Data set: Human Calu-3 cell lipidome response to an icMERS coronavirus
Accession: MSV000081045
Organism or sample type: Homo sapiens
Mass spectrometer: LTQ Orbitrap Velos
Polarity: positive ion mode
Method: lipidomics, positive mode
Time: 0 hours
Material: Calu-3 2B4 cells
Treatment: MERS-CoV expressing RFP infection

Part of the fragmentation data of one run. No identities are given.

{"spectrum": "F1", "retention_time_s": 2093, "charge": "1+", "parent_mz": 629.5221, "ions": {"431.3847": 20,"461.3898": 5,"475.4820": 5,"487.4736": 7,"517.4464": 100,"543.5336": 14}}

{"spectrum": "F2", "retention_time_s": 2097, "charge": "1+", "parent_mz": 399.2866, "ions": {"129.0127": 6,"199.1374": 18,"227.2227": 5,"231.1992": 4,"255.1107": 38,"273.2680": 9,"275.2878": 5,"289.3492": 6,"293.2945": 11,"299.1385": 100,"311.3457": 6,"312.0315": 5,"317.3592": 4,"337.2782": 37,"341.1502": 5,"353.4284": 11,"371.1954": 6,"381.3689": 86,"382.2965": 4}}

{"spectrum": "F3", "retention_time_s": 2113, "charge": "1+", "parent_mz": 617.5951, "ions": {"320.2753": 100,"533.2657": 6,"599.5612": 17,"600.5272": 8,"617.5919": 14}}

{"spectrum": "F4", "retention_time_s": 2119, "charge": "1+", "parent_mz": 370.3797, "ions": {"317.3875": 5,"323.2501": 4,"328.9970": 12,"334.3666": 11,"335.3796": 6,"352.3325": 100,"353.2580": 17,"355.1418": 21}}

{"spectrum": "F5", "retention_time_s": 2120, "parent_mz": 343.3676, "ions": {"152.0062": 25,"189.0805": 11,"211.1423": 16,"215.9961": 9,"232.2215": 27,"235.1165": 15,"236.1082": 12,"250.0082": 16,"259.2118": 12,"261.2624": 12,"271.0237": 23,"273.1910": 17,"283.2008": 43,"283.9339": 9,"286.1830": 11,"287.3289": 9,"289.1288": 12,"299.2766": 25,"301.0005": 10,"307.3352": 22,"325.2905": 100,"326.2581": 17}}

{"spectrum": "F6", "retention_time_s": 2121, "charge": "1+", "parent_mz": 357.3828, "ions": {"98.9368": 39,"99.0221": 36,"128.9535": 100,"184.2067": 58,"185.2091": 41,"204.9037": 36,"212.2395": 52,"213.2397": 56,"218.9669": 36,"220.0249": 36,"265.8394": 45,"273.1622": 45,"307.0307": 38,"339.3494": 60,"340.3288": 59}}

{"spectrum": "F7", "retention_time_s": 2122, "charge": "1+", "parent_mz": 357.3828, "ions": {"137.0956": 11,"167.0095": 10,"184.0630": 9,"189.1940": 11,"212.1242": 9,"231.1551": 10,"239.0770": 16,"245.1298": 13,"267.2389": 13,"268.9748": 15,"272.2479": 24,"283.3072": 19,"287.3141": 14,"297.2372": 11,"298.1436": 17,"301.2565": 11,"311.3811": 13,"315.2559": 10,"315.9879": 9,"339.3857": 68,"340.3665": 100,"341.1580": 17}}

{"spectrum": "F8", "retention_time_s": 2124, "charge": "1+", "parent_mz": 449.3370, "ions": {"123.0657": 8,"142.1727": 5,"179.1042": 4,"247.2967": 4,"281.3222": 7,"345.1277": 5,"364.2051": 5,"364.8739": 6,"369.4240": 6,"378.0006": 5,"387.3891": 7,"389.2163": 8,"390.1140": 12,"391.3040": 11,"405.3503": 15,"406.0154": 9,"407.3041": 5,"413.3982": 4,"421.3526": 8,"431.3849": 100,"432.3008": 18,"433.2766": 10}}

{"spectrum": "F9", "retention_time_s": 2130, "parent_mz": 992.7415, "ions": {"241.1305": 11,"277.1187": 56,"295.2446": 58,"333.2778": 36,"351.2696": 33,"369.2513": 18,"489.4029": 12,"515.3482": 34,"517.4535": 13,"533.4949": 25,"535.4061": 35,"543.5377": 15,"553.4179": 17,"627.5385": 94,"645.5922": 100,"663.5927": 32,"793.6257": 14,"811.7050": 20,"829.5889": 22,"921.7567": 15,"939.7484": 18,"975.5862": 20}}

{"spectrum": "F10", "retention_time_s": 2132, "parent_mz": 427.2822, "ions": {"110.9959": 6,"128.9753": 21,"183.1720": 5,"185.0881": 13,"245.1602": 4,"269.1668": 100,"287.2802": 27,"295.1359": 6,"297.2119": 11,"315.3405": 24,"341.4098": 8,"343.1172": 5,"353.2571": 4,"367.2578": 15,"369.2883": 7,"371.2741": 5,"409.3232": 51,"410.3502": 10,"419.4457": 4}}

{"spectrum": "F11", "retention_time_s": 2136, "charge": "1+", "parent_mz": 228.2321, "ions": {"83.0081": 5,"85.0462": 7,"114.0499": 7,"122.0781": 11,"128.1207": 48,"128.9438": 21,"153.0066": 11,"166.1766": 5,"167.9705": 33,"169.1552": 11,"170.1810": 42,"171.0898": 16,"171.9949": 8,"175.0204": 6,"182.9732": 8,"184.1538": 14,"192.2138": 18,"193.0898": 24,"209.1948": 17,"210.1635": 72,"211.1067": 100,"212.0061": 10}}

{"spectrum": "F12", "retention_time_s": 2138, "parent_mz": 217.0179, "ions": {"110.9669": 13,"115.0252": 4,"123.1101": 5,"129.9642": 7,"146.9317": 8,"155.0410": 98,"157.1122": 74,"158.1081": 7,"173.0735": 68,"175.1674": 21,"199.0591": 100}}

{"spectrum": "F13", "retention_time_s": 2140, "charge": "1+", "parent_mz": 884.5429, "ions": {"239.2086": 17,"456.4271": 12,"543.3427": 12,"572.3230": 14,"579.2401": 12,"602.4327": 17,"621.6273": 14,"667.8461": 17,"707.1703": 18,"769.5201": 13,"797.6350": 100,"798.7646": 30,"812.8418": 16,"824.7267": 31,"832.3562": 16,"840.4499": 18,"849.8499": 21,"855.1680": 28,"856.7730": 13,"865.4886": 22,"866.9626": 11,"867.5737": 13}}

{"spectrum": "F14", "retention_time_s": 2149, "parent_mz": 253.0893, "ions": {"59.0699": 11,"128.8987": 7,"150.9938": 6,"176.9816": 5,"193.0335": 32,"195.0992": 17,"196.1994": 12,"196.9972": 4,"207.2530": 6,"211.0297": 46,"211.8683": 7,"217.1860": 9,"225.0806": 9,"235.1373": 100,"236.1523": 11}}

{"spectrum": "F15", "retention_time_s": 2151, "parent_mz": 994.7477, "ions": {"277.2403": 100,"278.2446": 37,"295.2222": 29,"296.2873": 52,"333.3229": 29,"351.3458": 27,"352.2673": 39,"517.5638": 28,"519.6042": 31,"537.5788": 35,"544.5047": 28,"555.4202": 33,"628.7305": 80,"629.5991": 65,"646.4998": 97,"647.5228": 99,"783.8328": 25,"811.8679": 28,"903.7139": 26,"909.7425": 30,"960.0286": 25,"977.9135": 37}}

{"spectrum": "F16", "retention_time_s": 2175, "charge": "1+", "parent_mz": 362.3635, "ions": {"97.0694": 23,"167.9625": 17,"175.1161": 32,"180.8770": 21,"201.0752": 38,"221.0593": 31,"227.1561": 52,"251.0131": 34,"252.0020": 17,"259.2398": 16,"274.3143": 24,"277.0927": 19,"281.0805": 57,"288.1844": 32,"290.2535": 17,"302.3525": 36,"303.2800": 100,"307.1612": 19,"317.3681": 24,"324.3423": 18,"327.3714": 98,"346.4128": 39}}

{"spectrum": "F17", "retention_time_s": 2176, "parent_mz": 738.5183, "ions": {"184.0733": 100,"185.0768": 26,"186.0777": 12,"738.5182": 10}}

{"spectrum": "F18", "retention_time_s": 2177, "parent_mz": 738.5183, "ions": {"183.9926": 100,"185.0752": 32,"186.0464": 13,"481.3704": 4,"679.4166": 5,"694.7198": 6}}

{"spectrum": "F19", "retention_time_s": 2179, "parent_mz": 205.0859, "ions": {"63.0413": 5,"80.9350": 21,"95.0949": 12,"109.1104": 23,"121.0252": 30,"123.1272": 38,"135.0909": 30,"140.9507": 6,"145.0309": 35,"146.8487": 22,"149.0471": 71,"163.0629": 48,"163.9504": 100,"165.1790": 26,"171.1072": 9,"187.1523": 75,"202.1577": 6}}

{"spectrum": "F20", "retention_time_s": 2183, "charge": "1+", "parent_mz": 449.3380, "ions": {"295.3216": 5,"300.2233": 5,"305.1665": 6,"309.3280": 5,"311.1842": 9,"321.2854": 5,"330.1915": 4,"347.6697": 9,"361.3094": 12,"363.4180": 4,"365.1312": 8,"367.1432": 8,"375.2602": 6,"386.6559": 4,"389.1906": 31,"390.2681": 5,"391.2560": 18,"403.4667": 5,"406.4771": 13,"431.3572": 100,"432.3835": 10,"433.0895": 6}}

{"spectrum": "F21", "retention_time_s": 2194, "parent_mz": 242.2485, "ions": {"72.0747": 5,"126.1523": 9,"161.0441": 9,"164.9215": 5,"166.0688": 6,"168.0135": 6,"178.1024": 5,"180.0262": 10,"182.1054": 17,"183.0723": 12,"184.0139": 8,"184.8718": 21,"186.2361": 5,"196.2017": 16,"200.0874": 32,"201.0486": 12,"206.1440": 5,"207.1112": 4,"211.9732": 5,"214.0059": 9,"224.1974": 78,"225.1719": 100}}

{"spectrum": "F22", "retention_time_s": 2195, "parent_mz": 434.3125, "ions": {"210.9424": 10,"235.1174": 11,"289.0489": 9,"305.7021": 9,"311.1466": 26,"321.1237": 27,"322.2375": 30,"322.9235": 100,"323.9034": 20,"324.9785": 21,"348.9690": 11,"350.0653": 17,"368.3990": 11,"374.0923": 9,"375.2370": 17,"392.4632": 15,"398.3905": 13,"399.2821": 10,"416.5125": 67,"417.3672": 45,"418.0049": 10,"423.8161": 14}}

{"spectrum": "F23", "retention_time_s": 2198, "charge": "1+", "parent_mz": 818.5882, "ions": {"619.7576": 4,"633.6328": 100,"720.5762": 4,"733.6123": 5,"758.4938": 6,"759.3490": 12,"800.5930": 16,"818.5825": 10}}

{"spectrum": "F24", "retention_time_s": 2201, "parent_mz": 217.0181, "ions": {"115.1042": 7,"129.1618": 16,"130.0325": 10,"133.0096": 5,"147.1059": 5,"155.0429": 100,"156.9361": 76,"158.1258": 9,"161.1475": 4,"173.0732": 85,"175.0829": 6,"189.2031": 4,"199.0849": 67,"200.1242": 7}}

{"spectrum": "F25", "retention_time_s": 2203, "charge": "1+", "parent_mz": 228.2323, "ions": {"59.0129": 7,"70.0897": 13,"72.0350": 16,"88.0989": 25,"90.0056": 11,"96.1297": 9,"99.0893": 6,"102.0601": 8,"108.0165": 14,"151.1064": 7,"153.1688": 10,"166.1350": 23,"168.2003": 77,"169.1828": 12,"170.1575": 41,"175.2050": 11,"186.1818": 26,"187.1006": 35,"193.1882": 90,"194.1300": 21,"201.0457": 22,"210.1759": 100}}

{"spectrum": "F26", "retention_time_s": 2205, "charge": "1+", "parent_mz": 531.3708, "ions": {"255.0897": 11,"376.3832": 23,"409.2787": 17,"425.2136": 12,"431.0639": 13,"440.3636": 10,"443.1843": 35,"446.1595": 25,"447.0685": 17,"448.0133": 18,"457.5452": 15,"467.5489": 11,"471.3271": 56,"473.2024": 43,"486.3414": 29,"487.3798": 19,"488.4134": 15,"495.5567": 11,"496.3597": 19,"501.5639": 16,"513.4602": 100,"514.3600": 19}}

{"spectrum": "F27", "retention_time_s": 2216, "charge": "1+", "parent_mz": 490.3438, "ions": {"163.9525": 16,"179.9917": 15,"211.2354": 11,"345.4250": 11,"348.1930": 11,"402.1411": 22,"405.0505": 25,"406.5009": 12,"414.3654": 17,"419.4017": 16,"423.3788": 18,"430.3930": 30,"432.3130": 25,"447.4484": 8,"454.5083": 23,"455.3639": 33,"465.2605": 10,"472.4880": 100,"473.4474": 84,"480.0741": 8,"481.3167": 12,"482.1354": 17}}

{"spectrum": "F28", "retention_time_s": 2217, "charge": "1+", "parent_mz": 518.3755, "ions": {"361.1928": 63,"417.2557": 100,"473.3177": 49}}

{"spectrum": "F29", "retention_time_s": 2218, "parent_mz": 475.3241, "ions": {"306.1341": 4,"307.1359": 5,"361.1924": 10,"362.1963": 66,"363.1992": 100,"418.2587": 24,"419.2619": 88,"475.3250": 21}}

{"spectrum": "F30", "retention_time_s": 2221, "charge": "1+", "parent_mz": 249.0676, "ions": {"68.9875": 8,"118.0524": 7,"134.8937": 11,"137.0366": 12,"149.0792": 7,"155.0625": 6,"161.0700": 28,"165.1619": 22,"175.1405": 10,"176.1184": 69,"177.1971": 9,"187.0681": 18,"191.1136": 25,"192.9857": 6,"203.1825": 11,"204.0915": 6,"205.0921": 9,"207.0507": 25,"210.9297": 5,"213.1266": 10,"231.1349": 100,"232.0587": 7}}

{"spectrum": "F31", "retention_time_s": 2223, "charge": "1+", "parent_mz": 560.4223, "ions": {"274.1193": 7,"372.3670": 5,"418.2935": 5,"473.4523": 37,"474.7119": 19,"476.2253": 10,"486.5472": 8,"497.2411": 8,"499.4703": 100,"500.2711": 12,"501.3447": 13,"502.3492": 6,"503.1230": 6,"517.3273": 86,"518.4662": 13,"525.1953": 10,"531.7094": 7,"538.8535": 4,"542.3780": 29,"543.4370": 40,"551.7556": 9}}

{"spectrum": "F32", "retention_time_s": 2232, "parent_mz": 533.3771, "ions": {"199.1801": 4,"323.1893": 5,"359.2157": 5,"380.7220": 6,"407.7235": 5,"445.1668": 5,"447.5044": 6,"448.1836": 7,"451.1284": 6,"459.5374": 20,"473.5555": 100,"474.4924": 19,"487.3687": 7,"489.2371": 7,"491.3281": 5,"498.5522": 6,"501.3304": 4,"510.9066": 4,"515.5883": 46,"516.5786": 37,"524.9084": 16,"525.5248": 6}}

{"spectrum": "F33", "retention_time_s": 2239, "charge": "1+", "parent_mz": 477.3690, "ions": {"151.1922": 5,"193.1241": 5,"265.0309": 6,"305.1734": 5,"351.3441": 5,"391.3721": 4,"392.1612": 11,"393.1200": 8,"415.1027": 4,"417.4693": 12,"419.3904": 12,"420.3563": 8,"435.3668": 9,"459.3765": 100,"460.3382": 24,"461.3004": 4,"469.0269": 8}}

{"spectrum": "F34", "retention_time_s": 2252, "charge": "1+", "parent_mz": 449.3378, "ions": {"109.0298": 4,"122.1037": 4,"140.1445": 9,"237.1732": 7,"290.1883": 10,"333.2068": 4,"351.1783": 4,"361.3576": 6,"364.1378": 6,"365.0596": 16,"387.3799": 4,"388.6689": 10,"391.3289": 9,"393.2682": 11,"403.4809": 11,"413.4972": 12,"431.3963": 100,"432.4505": 17,"433.2723": 7,"438.3798": 10}}

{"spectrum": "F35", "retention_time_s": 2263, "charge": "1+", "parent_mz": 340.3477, "ions": {"284.2657": 5,"305.3158": 47,"322.2718": 6,"323.3323": 100}}

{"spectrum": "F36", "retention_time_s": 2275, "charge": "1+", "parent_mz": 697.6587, "ions": {"184.0352": 11,"323.3951": 19,"478.1273": 11,"515.4077": 19,"560.2695": 12,"573.4725": 19,"577.5380": 23,"578.3905": 10,"599.6315": 100,"600.6016": 77,"612.1738": 22,"612.8666": 30,"613.5671": 11,"616.3459": 28,"637.4973": 22,"638.5519": 36,"639.5424": 14,"653.2119": 18,"654.4073": 20,"656.5177": 12,"679.4616": 35,"680.4346": 69}}

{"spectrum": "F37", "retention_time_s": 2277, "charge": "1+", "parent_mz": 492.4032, "ions": {"270.2136": 100,"271.2083": 11,"292.2147": 4,"474.5569": 7}}

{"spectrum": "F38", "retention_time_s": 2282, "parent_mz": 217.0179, "ions": {"111.0994": 6,"122.9438": 5,"129.0270": 5,"130.0767": 5,"147.0818": 6,"155.0526": 80,"157.0533": 46,"158.0168": 7,"173.0006": 54,"175.0758": 4,"199.1129": 100,"199.9516": 5,"201.1505": 4}}

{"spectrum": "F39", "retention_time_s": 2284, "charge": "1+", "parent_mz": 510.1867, "ions": {"237.0793": 100,"238.0797": 39,"239.0759": 72,"313.0969": 4}}

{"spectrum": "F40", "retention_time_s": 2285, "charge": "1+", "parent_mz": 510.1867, "ions": {"236.9718": 16,"238.0951": 8,"239.0753": 15,"461.1664": 100,"492.4609": 10,"493.5219": 4}}

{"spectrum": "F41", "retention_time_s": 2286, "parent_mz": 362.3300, "ions": {"99.1026": 9,"135.1244": 17,"149.1614": 9,"152.0117": 13,"172.0968": 12,"175.0692": 29,"176.1194": 18,"204.0767": 9,"208.1905": 15,"210.9295": 9,"218.1804": 9,"223.1622": 9,"237.1700": 9,"280.7108": 17,"288.1037": 8,"299.2685": 9,"302.6886": 37,"306.1406": 24,"321.2084": 21,"327.3910": 11,"344.2789": 49,"345.2063": 100}}

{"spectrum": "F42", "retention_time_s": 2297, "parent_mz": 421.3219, "ions": {"71.1057": 12,"85.0362": 19,"113.0318": 12,"126.9932": 66,"128.1089": 40,"128.8434": 11,"149.9316": 11,"263.2716": 21,"275.1617": 28,"276.2326": 61,"277.1543": 75,"290.2526": 9,"291.2210": 9,"294.3219": 11,"295.1607": 33,"309.2959": 10,"337.1383": 16,"363.2785": 15,"365.1639": 9,"376.3741": 37,"403.4328": 100,"404.2604": 46}}

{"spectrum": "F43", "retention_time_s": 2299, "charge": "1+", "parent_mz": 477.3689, "ions": {"259.3182": 8,"315.3635": 5,"323.3360": 5,"347.3509": 5,"361.2220": 7,"363.3188": 8,"375.4249": 8,"392.0182": 10,"393.0841": 21,"395.3015": 9,"399.3204": 6,"403.2841": 5,"415.4068": 9,"417.1439": 20,"421.3377": 7,"441.3800": 12,"445.3353": 8,"449.4402": 5,"450.4736": 5,"459.4337": 100,"460.3874": 48,"468.9026": 10}}

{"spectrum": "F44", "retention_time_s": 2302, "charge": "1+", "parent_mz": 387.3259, "ions": {"173.0982": 8,"201.0132": 100,"202.1295": 10,"219.1098": 8,"329.2150": 5,"342.9828": 5,"369.2258": 16,"370.3012": 17}}

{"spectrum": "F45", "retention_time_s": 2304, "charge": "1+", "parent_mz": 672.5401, "ions": {"138.1278": 23,"146.9823": 5,"160.9939": 3,"435.6675": 4,"464.4412": 4,"475.3984": 13,"497.1480": 3,"518.4172": 5,"560.4161": 27,"612.5148": 6,"627.2389": 3,"672.5407": 100}}

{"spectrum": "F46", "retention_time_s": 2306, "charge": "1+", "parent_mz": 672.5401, "ions": {"363.2872": 7,"399.2061": 4,"475.5073": 30,"476.3719": 11,"556.8348": 4,"560.4883": 100,"561.7142": 7,"574.5731": 7,"586.9864": 4,"612.5385": 26,"613.4811": 27,"614.4608": 7,"617.4200": 5,"627.4311": 5,"654.6910": 6,"655.4908": 28,"657.6362": 5,"664.1810": 4,"672.5466": 30}}

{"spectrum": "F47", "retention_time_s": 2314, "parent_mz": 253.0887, "ions": {"81.0930": 8,"95.0741": 10,"108.9997": 6,"128.9816": 14,"138.8379": 5,"149.0648": 7,"151.1063": 6,"154.9575": 5,"169.0094": 7,"188.9406": 5,"192.9789": 64,"195.0428": 18,"196.2040": 19,"197.0782": 10,"208.2135": 6,"210.9279": 62,"211.9979": 9,"217.0858": 34,"221.1855": 7,"225.1056": 13,"235.1293": 100,"236.1277": 14}}

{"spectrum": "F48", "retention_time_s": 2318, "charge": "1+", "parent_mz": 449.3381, "ions": {"179.1569": 7,"228.2609": 4,"260.2188": 6,"275.3351": 7,"291.2551": 5,"313.3417": 4,"323.2106": 5,"351.1667": 5,"354.4357": 4,"363.3206": 7,"364.2446": 10,"365.0547": 8,"375.4221": 5,"377.3026": 5,"389.3770": 12,"391.3794": 9,"406.3330": 10,"417.3913": 4,"431.4181": 100,"432.4088": 27,"433.4591": 6}}

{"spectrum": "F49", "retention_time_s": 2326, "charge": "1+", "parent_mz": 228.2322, "ions": {"87.0375": 9,"88.0680": 16,"116.0182": 13,"128.0737": 46,"129.0767": 13,"149.0604": 4,"155.1728": 11,"167.1093": 8,"168.8775": 47,"183.2113": 5,"185.0494": 12,"186.1864": 4,"187.2048": 6,"193.1358": 19,"210.2640": 100,"211.1471": 69,"211.8456": 12}}

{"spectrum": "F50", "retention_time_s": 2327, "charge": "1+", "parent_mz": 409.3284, "ions": {"111.0392": 7,"123.0689": 5,"143.0184": 7,"207.0034": 6,"277.1909": 8,"287.3412": 6,"307.2754": 5,"323.8880": 9,"325.1373": 5,"326.9795": 6,"343.3262": 10,"349.0765": 15,"351.2161": 10,"353.3228": 5,"359.2191": 9,"364.4090": 6,"365.2296": 6,"373.3989": 17,"376.0742": 6,"391.2976": 100,"392.3979": 19,"393.3718": 8}}

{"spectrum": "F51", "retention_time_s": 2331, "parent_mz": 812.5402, "ions": {"207.8663": 34,"605.5464": 20,"627.6447": 100,"714.7603": 10,"715.6095": 5,"725.5401": 25,"726.4202": 4,"727.3521": 9,"728.1152": 5,"752.6454": 9,"753.6169": 9,"755.1412": 5,"770.5236": 5,"794.5267": 4,"803.0531": 4}}

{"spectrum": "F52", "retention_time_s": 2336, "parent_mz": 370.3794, "ions": {"116.9679": 12,"128.9538": 10,"195.0363": 100,"268.9500": 9,"310.9958": 8,"314.3141": 5,"329.0081": 8,"352.3577": 53}}

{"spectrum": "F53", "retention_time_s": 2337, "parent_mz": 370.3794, "ions": {"195.0287": 6,"300.2728": 4,"314.3598": 9,"329.0115": 8,"352.3424": 100,"353.2042": 20,"355.0627": 15}}

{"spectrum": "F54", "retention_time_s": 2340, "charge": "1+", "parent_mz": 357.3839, "ions": {"114.9518": 9,"171.1379": 15,"230.1870": 10,"242.9471": 9,"265.3168": 14,"267.9968": 8,"269.0836": 26,"270.0870": 14,"272.9623": 14,"274.9599": 17,"285.0964": 12,"296.2432": 9,"297.1280": 34,"299.0646": 12,"301.3267": 14,"309.2004": 11,"312.3241": 100,"313.7489": 12,"321.2831": 9,"322.9927": 13,"339.2279": 62,"340.1563": 35}}

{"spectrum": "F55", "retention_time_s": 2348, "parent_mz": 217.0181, "ions": {"111.0069": 11,"114.9557": 5,"119.0250": 7,"130.1458": 9,"133.0687": 5,"147.0789": 16,"155.1393": 55,"157.0435": 53,"158.0422": 9,"163.1976": 5,"173.0228": 100,"175.1354": 10,"175.9557": 7,"189.1172": 9,"199.0169": 68,"200.1421": 5}}

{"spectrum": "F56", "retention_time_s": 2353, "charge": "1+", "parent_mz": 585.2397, "ions": {"211.0961": 30,"339.9824": 16,"567.1187": 13,"568.1647": 100}}

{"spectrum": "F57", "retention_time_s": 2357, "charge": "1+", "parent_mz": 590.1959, "ions": {"254.2012": 6,"308.2436": 5,"330.0521": 5,"390.4261": 4,"419.0273": 5,"446.5027": 5,"447.1800": 4,"467.1075": 6,"499.6722": 8,"505.2710": 33,"529.5818": 10,"532.6633": 5,"546.0808": 6,"555.6742": 7,"571.8235": 17,"572.6245": 28,"573.4918": 100,"580.5449": 4}}

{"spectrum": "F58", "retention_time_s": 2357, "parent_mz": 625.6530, "ions": {"125.1197": 4,"128.9529": 9,"223.8318": 5,"232.1367": 4,"312.3259": 53,"313.3292": 100,"314.3328": 49,"388.0594": 4,"389.3434": 4}}

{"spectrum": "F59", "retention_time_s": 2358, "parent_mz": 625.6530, "ions": {"312.3147": 56,"313.3162": 100,"314.3248": 47}}

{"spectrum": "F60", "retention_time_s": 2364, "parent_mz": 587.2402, "ions": {"211.1276": 11,"212.1345": 5,"213.1624": 5,"342.0385": 7,"501.9535": 4,"568.9912": 11,"570.1142": 100}}

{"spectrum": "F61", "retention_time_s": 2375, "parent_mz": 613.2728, "ions": {"207.0117": 9,"315.0732": 17,"355.0242": 14,"356.1131": 10,"357.2858": 20,"358.1369": 18,"457.1346": 22,"466.4011": 10,"483.5083": 16,"497.3609": 16,"502.6828": 11,"528.1862": 26,"552.0216": 8,"553.3937": 27,"555.3878": 20,"559.4952": 8,"569.2073": 15,"579.9847": 11,"582.2723": 11,"587.6489": 15,"595.3736": 100,"596.3434": 30}}

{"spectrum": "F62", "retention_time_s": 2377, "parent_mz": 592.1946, "ions": {"265.2629": 15,"363.1212": 14,"449.3273": 21,"459.5371": 16,"492.5681": 21,"503.6103": 21,"504.5167": 31,"505.5128": 37,"507.2373": 37,"532.2684": 40,"534.0587": 26,"535.1697": 27,"536.3385": 17,"547.5300": 18,"555.9973": 21,"557.6089": 16,"563.6154": 15,"565.5271": 14,"573.5590": 47,"574.4164": 72,"575.4764": 83,"583.8295": 100}}

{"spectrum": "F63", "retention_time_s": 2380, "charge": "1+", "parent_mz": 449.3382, "ions": {"211.0881": 5,"289.1367": 7,"351.2079": 7,"361.4023": 5,"365.1031": 6,"374.2887": 4,"384.2597": 6,"389.2318": 16,"404.7040": 9,"413.3501": 10,"431.3634": 100,"432.4307": 20,"433.1466": 6}}
